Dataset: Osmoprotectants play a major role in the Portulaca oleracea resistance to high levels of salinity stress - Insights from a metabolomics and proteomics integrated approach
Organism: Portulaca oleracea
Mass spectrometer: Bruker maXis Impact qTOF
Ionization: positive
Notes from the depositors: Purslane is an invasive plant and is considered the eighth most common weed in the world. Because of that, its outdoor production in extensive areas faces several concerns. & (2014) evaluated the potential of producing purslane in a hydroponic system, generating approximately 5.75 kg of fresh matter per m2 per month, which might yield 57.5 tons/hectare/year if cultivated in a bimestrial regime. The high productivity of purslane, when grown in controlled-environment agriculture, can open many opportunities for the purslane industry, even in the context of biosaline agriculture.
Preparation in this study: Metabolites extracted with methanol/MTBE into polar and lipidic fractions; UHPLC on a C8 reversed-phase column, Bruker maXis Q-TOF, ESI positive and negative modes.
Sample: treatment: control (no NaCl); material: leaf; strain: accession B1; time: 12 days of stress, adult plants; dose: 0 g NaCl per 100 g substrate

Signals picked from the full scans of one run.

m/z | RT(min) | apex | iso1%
874.968 | 12.68 | 8.0e2 | -
361.028 | 12.69 | 8.9e2 | -
583.464 | 12.69 | 1.4e3 | -
954.684 | 12.69 | 8.0e2 | 111
836.610 | 12.72 | 1.1e3 | -
642.800 | 12.72 | 8.2e2 | -
865.690 | 12.73 | 1.3e3 | -
881.665 | 12.73 | 1.3e3 | -
339.347 | 12.73 | 8.7e2 | -
894.316 | 12.74 | 8.6e2 | -
397.272 | 12.77 | 1.2e3 | -
751.537 | 12.77 | 8.4e2 | -
758.886 | 12.78 | 9.4e2 | -
486.307 | 12.78 | 8.9e2 | -
367.113 | 12.79 | 9.0e2 | -
371.102 | 12.79 | 8.8e2 | -
369.352 | 12.79 | 8.4e2 | -
424.897 | 12.79 | 1.3e3 | -
868.122 | 12.79 | 8.7e2 | -
491.839 | 12.80 | 1.4e3 | -
522.597 | 12.80 | 8.4e2 | -
509.849 | 12.81 | 1.1e3 | -
925.664 | 12.81 | 9.3e2 | -
719.857 | 12.81 | 8.9e2 | -
739.873 | 12.82 | 8.0e2 | -
495.833 | 12.83 | 9.8e2 | -
836.613 | 12.84 | 8.6e2 | -
897.144 | 12.84 | 9.0e2 | -
722.514 | 12.84 | 8.8e2 | -
810.082 | 12.85 | 8.7e2 | -
926.165 | 12.86 | 1.1e3 | -
867.622 | 12.86 | 1.1e3 | -
482.403 | 12.86 | 7.9e2 | -
855.625 | 12.86 | 7.8e2 | -
360.324 | 12.87 | 1.0e3 | -
836.276 | 12.87 | 9.9e2 | -
623.032 | 12.87 | 9.6e2 | -
662.149 | 12.87 | 9.3e2 | -
758.223 | 12.88 | 1.1e3 | -
720.193 | 12.88 | 1.1e3 | -
623.455 | 12.89 | 7.8e2 | -
397.273 | 12.89 | 1.1e3 | -
777.898 | 12.90 | 9.6e2 | -
816.928 | 12.91 | 1.3e3 | -
315.157 | 12.91 | 1.0e3 | -
409.383 | 12.92 | 9.5e2 | -
300.896 | 12.93 | 1.3e3 | -
479.239 | 12.94 | 9.6e2 | -
855.624 | 12.94 | 1.1e3 | -
797.580 | 12.95 | 1.4e3 | -
700.844 | 12.95 | 1.2e3 | -
739.538 | 12.95 | 1.1e3 | -
616.567 | 12.98 | 1.1e3 | -
720.525 | 12.98 | 8.8e2 | -
368.426 | 12.98 | 8.4e2 | -
299.161 | 12.99 | 9.2e2 | -
983.703 | 13.01 | 9.6e2 | -
780.559 | 13.01 | 8.8e2 | -
966.828 | 13.01 | 8.6e2 | -
751.537 | 13.02 | 8.5e2 | -
438.379 | 13.03 | 1.3e3 | -
840.708 | 13.03 | 8.9e2 | -
482.406 | 13.03 | 7.9e2 | -
913.668 | 13.03 | 7.8e2 | -
507.514 | 13.04 | 1.1e3 | -
378.900 | 13.04 | 8.5e2 | -
299.259 | 13.04 | 9.3e2 | -
1012.725 | 13.04 | 8.2e2 | -
509.850 | 13.04 | 7.8e2 | -
810.081 | 13.06 | 9.2e2 | -
661.814 | 13.06 | 8.8e2 | -
1042.248 | 13.06 | 8.3e2 | -
954.686 | 13.07 | 1.1e3 | -
986.766 | 13.07 | 9.0e2 | -
522.598 | 13.07 | 8.2e2 | -
812.554 | 13.08 | 9.7e2 | 75
874.970 | 13.09 | 9.6e2 | -
778.567 | 13.09 | 8.8e2 | -
424.898 | 13.09 | 8.1e2 | -
433.333 | 13.10 | 9.0e2 | -
765.618 | 13.11 | 1.1e3 | -
304.896 | 13.12 | 1.1e3 | -
894.651 | 13.12 | 8.9e2 | -
797.247 | 13.12 | 8.2e2 | -
522.599 | 13.14 | 9.7e2 | -
308.195 | 13.15 | 9.1e2 | -
1042.250 | 13.16 | 1.1e3 | -
549.406 | 13.16 | 1.1e3 | -
751.537 | 13.16 | 1.0e3 | -
495.833 | 13.16 | 8.8e2 | -
875.306 | 13.16 | 8.8e2 | -
836.612 | 13.16 | 7.9e2 | -
324.153 | 13.17 | 1.3e3 | -
894.316 | 13.17 | 1.0e3 | -
371.102 | 13.17 | 8.6e2 | -
571.486 | 13.17 | 8.5e2 | -
985.763 | 13.18 | 1.3e3 | -
778.233 | 13.18 | 1.2e3 | -
533.531 | 13.18 | 1.0e3 | -
913.663 | 13.18 | 9.0e2 | -
368.425 | 13.18 | 8.7e2 | -
458.262 | 13.19 | 8.2e2 | -
344.229 | 13.20 | 1.1e3 | -
550.629 | 13.20 | 9.3e2 | -
797.580 | 13.23 | 9.5e2 | -
642.804 | 13.23 | 9.1e2 | -
777.898 | 13.23 | 9.1e2 | -
468.390 | 13.23 | 8.7e2 | -
952.694 | 13.23 | 8.4e2 | -
417.266 | 13.24 | 8.8e2 | -
839.101 | 13.24 | 8.6e2 | -
424.897 | 13.24 | 8.6e2 | -
509.850 | 13.25 | 1.0e3 | -
430.913 | 13.25 | 9.4e2 | -
816.591 | 13.26 | 1.1e3 | -
1001.739 | 13.26 | 1.0e3 | -
664.465 | 13.26 | 1.0e3 | -
868.123 | 13.26 | 9.5e2 | -
781.059 | 13.27 | 1.0e3 | -
955.185 | 13.29 | 1.1e3 | 65
1043.840 | 13.29 | 8.3e2 | -
299.258 | 13.29 | 9.6e2 | -
505.854 | 13.30 | 1.1e3 | -
982.815 | 13.30 | 7.9e2 | -
867.620 | 13.31 | 8.9e2 | -
787.582 | 13.31 | 8.6e2 | -
471.797 | 13.32 | 1.5e3 | -
700.510 | 13.32 | 8.1e2 | -
866.724 | 13.34 | 1.1e3 | -
1039.889 | 13.34 | 1.0e3 | -
810.082 | 13.34 | 1.0e3 | -
887.654 | 13.34 | 8.8e2 | -
470.333 | 13.34 | 1.3e3 | -
894.319 | 13.34 | 9.4e2 | -
1013.228 | 13.34 | 8.2e2 | -
752.038 | 13.34 | 8.0e2 | -
1059.814 | 13.35 | 9.1e2 | -
816.593 | 13.35 | 7.8e2 | 113
1038.887 | 13.36 | 1.3e3 | -
345.133 | 13.36 | 1.3e3 | -
526.432 | 13.37 | 8.4e2 | -
720.191 | 13.38 | 1.2e3 | -
739.539 | 13.38 | 1.1e3 | -
308.193 | 13.38 | 1.1e3 | -
438.380 | 13.38 | 8.0e2 | -
836.609 | 13.39 | 7.9e2 | -
1001.738 | 13.39 | 7.9e2 | -
897.143 | 13.39 | 1.1e3 | -
867.727 | 13.39 | 1.1e3 | -
758.552 | 13.39 | 9.7e2 | -
550.630 | 13.39 | 7.9e2 | -
809.580 | 13.40 | 1.2e3 | -
787.582 | 13.40 | 1.0e3 | -
1042.250 | 13.40 | 8.2e2 | -
874.970 | 13.40 | 8.0e2 | -
777.899 | 13.40 | 7.9e2 | -
984.710 | 13.40 | 7.8e2 | -
780.557 | 13.41 | 8.7e2 | -
954.684 | 13.41 | 8.3e2 | -
751.538 | 13.42 | 9.6e2 | -
359.318 | 13.42 | 8.0e2 | -
719.857 | 13.44 | 1.0e3 | -
360.323 | 13.44 | 7.8e2 | -
816.593 | 13.45 | 8.4e2 | -
1012.726 | 13.46 | 9.1e2 | 75
353.267 | 13.48 | 1.0e3 | -
299.261 | 13.48 | 8.8e2 | -
797.246 | 13.49 | 8.2e2 | -
836.275 | 13.50 | 8.6e2 | -
388.255 | 13.51 | 1.4e3 | -
681.494 | 13.51 | 1.3e3 | -
1129.313 | 13.52 | 8.4e2 | -
308.194 | 13.52 | 8.0e2 | -
367.114 | 13.53 | 9.4e2 | -
471.796 | 13.54 | 1.4e3 | -
433.332 | 13.54 | 8.1e2 | -
1042.247 | 13.55 | 1.1e3 | -
378.900 | 13.55 | 1.0e3 | -
926.165 | 13.55 | 8.8e2 | -
797.580 | 13.56 | 1.4e3 | -
297.242 | 13.56 | 1.0e3 | -
310.202 | 13.57 | 1.2e3 | -
661.817 | 13.57 | 9.3e2 | 86
299.258 | 13.58 | 7.8e2 | -
559.535 | 13.59 | 1.0e3 | -
983.705 | 13.59 | 8.0e2 | -
778.569 | 13.59 | 9.7e2 | -
438.380 | 13.59 | 8.9e2 | -
955.186 | 13.61 | 1.0e3 | -
867.622 | 13.61 | 9.4e2 | -
550.629 | 13.61 | 9.4e2 | -
479.519 | 13.61 | 8.8e2 | -
300.895 | 13.62 | 1.1e3 | -
925.664 | 13.63 | 1.1e3 | -
855.623 | 13.63 | 1.0e3 | -
507.514 | 13.64 | 8.8e2 | -
895.752 | 13.65 | 1.7e3 | -
954.687 | 13.66 | 1.0e3 | -
836.276 | 13.66 | 8.4e2 | -
491.839 | 13.67 | 1.2e3 | -
777.899 | 13.67 | 8.0e2 | -
575.505 | 13.68 | 1.4e3 | -
369.352 | 13.68 | 9.6e2 | -
368.425 | 13.68 | 9.1e2 | -
780.558 | 13.68 | 1.1e3 | -
703.543 | 13.69 | 1.5e3 | -
300.930 | 13.69 | 1.3e3 | -
306.895 | 13.69 | 1.2e3 | -
700.843 | 13.69 | 1.1e3 | -
505.855 | 13.69 | 7.9e2 | -
751.537 | 13.69 | 7.7e2 | -
700.594 | 13.70 | 9.5e2 | -
531.854 | 13.70 | 8.8e2 | -
897.143 | 13.71 | 1.1e3 | -
522.599 | 13.71 | 9.7e2 | -
1092.068 | 13.71 | 9.2e2 | -
720.523 | 13.72 | 1.7e3 | 57
874.970 | 13.73 | 1.0e3 | -
868.123 | 13.73 | 9.8e2 | -
984.207 | 13.73 | 1.2e3 | -
486.307 | 13.73 | 7.9e2 | -
479.239 | 13.74 | 8.2e2 | -
339.346 | 13.75 | 1.3e3 | -
299.260 | 13.75 | 9.2e2 | -
704.545 | 13.75 | 9.0e2 | -
681.832 | 13.75 | 8.7e2 | -
325.202 | 13.76 | 1.2e3 | -
1041.750 | 13.76 | 8.2e2 | -
839.101 | 13.76 | 8.1e2 | -
797.912 | 13.77 | 9.0e2 | -
681.493 | 13.78 | 1.1e3 | -
360.323 | 13.78 | 9.0e2 | -
471.797 | 13.79 | 1.9e3 | -
854.727 | 13.80 | 1.2e3 | -
739.875 | 13.80 | 7.8e2 | -
855.958 | 13.81 | 1.3e3 | -
896.643 | 13.81 | 9.2e2 | -
550.630 | 13.81 | 9.0e2 | -
1042.249 | 13.81 | 8.4e2 | -
470.333 | 13.82 | 1.4e3 | -
664.465 | 13.82 | 1.1e3 | -
369.352 | 13.82 | 8.3e2 | -
482.406 | 13.83 | 8.9e2 | -
430.913 | 13.83 | 7.8e2 | -
1013.727 | 13.83 | 7.7e2 | -
925.663 | 13.83 | 1.0e3 | -
393.297 | 13.84 | 1.6e3 | -
304.897 | 13.84 | 1.3e3 | -
983.704 | 13.84 | 9.0e2 | -
371.101 | 13.84 | 7.8e2 | -
838.601 | 13.85 | 9.6e2 | -
315.157 | 13.85 | 8.0e2 | -
583.542 | 13.86 | 1.3e3 | 52
758.886 | 13.86 | 1.2e3 | 100
723.020 | 13.86 | 8.0e2 | -
654.334 | 13.86 | 7.8e2 | -
816.928 | 13.88 | 9.8e2 | -
304.895 | 13.88 | 8.7e2 | -
397.273 | 13.88 | 8.0e2 | -
509.849 | 13.88 | 9.0e2 | -
433.332 | 13.88 | 8.6e2 | -
839.101 | 13.88 | 8.5e2 | -
700.510 | 13.90 | 8.4e2 | 130
507.513 | 13.91 | 9.9e2 | -
344.228 | 13.91 | 8.6e2 | -
719.857 | 13.92 | 8.7e2 | -
722.516 | 13.93 | 1.3e3 | -
521.530 | 13.93 | 8.8e2 | -
308.193 | 13.93 | 8.0e2 | -
787.581 | 13.93 | 9.0e2 | -
388.255 | 13.94 | 9.4e2 | -
926.165 | 13.96 | 8.9e2 | -
662.150 | 13.98 | 8.6e2 | -
913.666 | 13.99 | 9.7e2 | -
839.100 | 14.00 | 7.7e2 | -
550.629 | 14.01 | 9.9e2 | -
954.684 | 14.01 | 8.4e2 | -
809.580 | 14.02 | 1.0e3 | 107
816.928 | 14.02 | 9.1e2 | 90
368.427 | 14.02 | 8.4e2 | -
438.380 | 14.03 | 9.6e2 | -
836.276 | 14.03 | 8.8e2 | -
471.796 | 14.03 | 1.4e3 | -
720.191 | 14.03 | 9.3e2 | -
360.324 | 14.03 | 7.9e2 | -
777.898 | 14.04 | 1.1e3 | -
1042.247 | 14.04 | 9.4e2 | -
290.182 | 14.04 | 9.3e2 | -
421.478 | 14.04 | 7.9e2 | -
308.195 | 14.04 | 7.7e2 | -
843.728 | 14.05 | 9.3e2 | -
838.601 | 14.05 | 9.2e2 | -
814.663 | 14.05 | 8.0e2 | -
361.028 | 14.05 | 7.9e2 | -
509.850 | 14.06 | 8.5e2 | -
758.223 | 14.06 | 8.2e2 | -
833.587 | 14.07 | 1.1e3 | 56
984.208 | 14.07 | 9.0e2 | -
751.536 | 14.08 | 9.2e2 | -
430.915 | 14.08 | 8.6e2 | -
1129.313 | 14.08 | 8.4e2 | -
813.659 | 14.09 | 1.7e3 | -
817.608 | 14.09 | 1.5e3 | -
842.726 | 14.09 | 9.5e2 | -
503.480 | 14.09 | 8.9e2 | -
424.897 | 14.10 | 9.4e2 | -
855.955 | 14.11 | 9.1e2 | -
780.560 | 14.11 | 8.0e2 | -
505.854 | 14.12 | 1.1e3 | -
471.796 | 14.13 | 1.4e3 | -
983.707 | 14.13 | 1.0e3 | -
433.332 | 14.14 | 8.9e2 | -
371.102 | 14.14 | 8.8e2 | -
623.031 | 14.15 | 9.7e2 | -
810.082 | 14.15 | 9.4e2 | -
835.941 | 14.15 | 7.8e2 | -
299.259 | 14.16 | 1.0e3 | -
662.149 | 14.16 | 8.9e2 | -
409.383 | 14.16 | 8.2e2 | -
655.625 | 14.16 | 7.7e2 | -
304.897 | 14.17 | 1.3e3 | -
344.228 | 14.17 | 1.2e3 | -
739.874 | 14.17 | 9.5e2 | -
522.598 | 14.17 | 8.8e2 | -
526.431 | 14.17 | 8.2e2 | -
809.579 | 14.18 | 9.6e2 | -
954.686 | 14.18 | 9.5e2 | 73
353.267 | 14.18 | 9.0e2 | -
308.194 | 14.18 | 7.8e2 | -
664.465 | 14.18 | 9.5e2 | -
438.380 | 14.18 | 9.3e2 | -
654.619 | 14.19 | 1.1e3 | -
839.101 | 14.19 | 9.0e2 | -
758.552 | 14.19 | 8.4e2 | -
896.642 | 14.21 | 1.1e3 | -
868.123 | 14.21 | 9.0e2 | -
486.308 | 14.21 | 8.7e2 | -
1013.227 | 14.23 | 9.0e2 | -
299.162 | 14.23 | 8.3e2 | -
781.061 | 14.23 | 7.8e2 | -
681.494 | 14.24 | 1.1e3 | -
874.969 | 14.24 | 9.1e2 | -
1042.249 | 14.25 | 8.4e2 | -
489.806 | 14.27 | 1.2e3 | -
587.359 | 14.27 | 1.2e3 | -
897.144 | 14.27 | 8.1e2 | -
739.206 | 14.28 | 1.0e3 | -
751.539 | 14.28 | 8.8e2 | -
797.245 | 14.28 | 8.8e2 | -
290.183 | 14.28 | 7.7e2 | -
778.234 | 14.28 | 9.8e2 | -
780.558 | 14.29 | 9.1e2 | -
693.493 | 14.30 | 8.4e2 | -
661.815 | 14.31 | 9.0e2 | -
505.854 | 14.31 | 8.4e2 | -
719.856 | 14.31 | 7.8e2 | 139
816.928 | 14.32 | 9.7e2 | 115
430.913 | 14.32 | 8.2e2 | -
397.273 | 14.33 | 9.4e2 | -
654.334 | 14.33 | 7.8e2 | -
368.427 | 14.33 | 1.0e3 | -
664.466 | 14.34 | 9.0e2 | -
1012.726 | 14.35 | 8.1e2 | -
751.538 | 14.37 | 9.0e2 | -
433.332 | 14.37 | 8.9e2 | -
371.102 | 14.37 | 8.0e2 | -
299.258 | 14.39 | 1.0e3 | -
925.663 | 14.39 | 8.8e2 | -
700.845 | 14.40 | 1.1e3 | -
438.380 | 14.40 | 8.1e2 | -
797.582 | 14.41 | 1.1e3 | -
816.927 | 14.41 | 1.1e3 | -
955.185 | 14.41 | 1.0e3 | -
1071.268 | 14.42 | 8.4e2 | -
345.133 | 14.43 | 1.2e3 | -
719.857 | 14.43 | 8.1e2 | -
361.028 | 14.43 | 9.7e2 | -
739.205 | 14.43 | 8.6e2 | -
642.802 | 14.43 | 8.2e2 | -
388.255 | 14.44 | 8.7e2 | -
505.853 | 14.45 | 9.7e2 | -
300.897 | 14.45 | 9.2e2 | -
531.852 | 14.47 | 1.2e3 | -
867.622 | 14.47 | 9.1e2 | -
344.229 | 14.48 | 9.4e2 | -
897.143 | 14.48 | 9.4e2 | -
360.324 | 14.48 | 7.9e2 | -
509.849 | 14.49 | 1.1e3 | -
1015.799 | 14.49 | 9.3e2 | -
693.997 | 14.49 | 9.0e2 | -
766.652 | 14.52 | 8.3e2 | -
781.061 | 14.52 | 8.1e2 | -
310.202 | 14.53 | 1.4e3 | -
681.494 | 14.53 | 1.0e3 | -
752.040 | 14.53 | 9.0e2 | -
913.665 | 14.53 | 7.9e2 | -
700.510 | 14.54 | 9.0e2 | -
739.875 | 14.54 | 8.7e2 | -
531.852 | 14.54 | 8.6e2 | -
892.677 | 14.55 | 1.6e3 | -
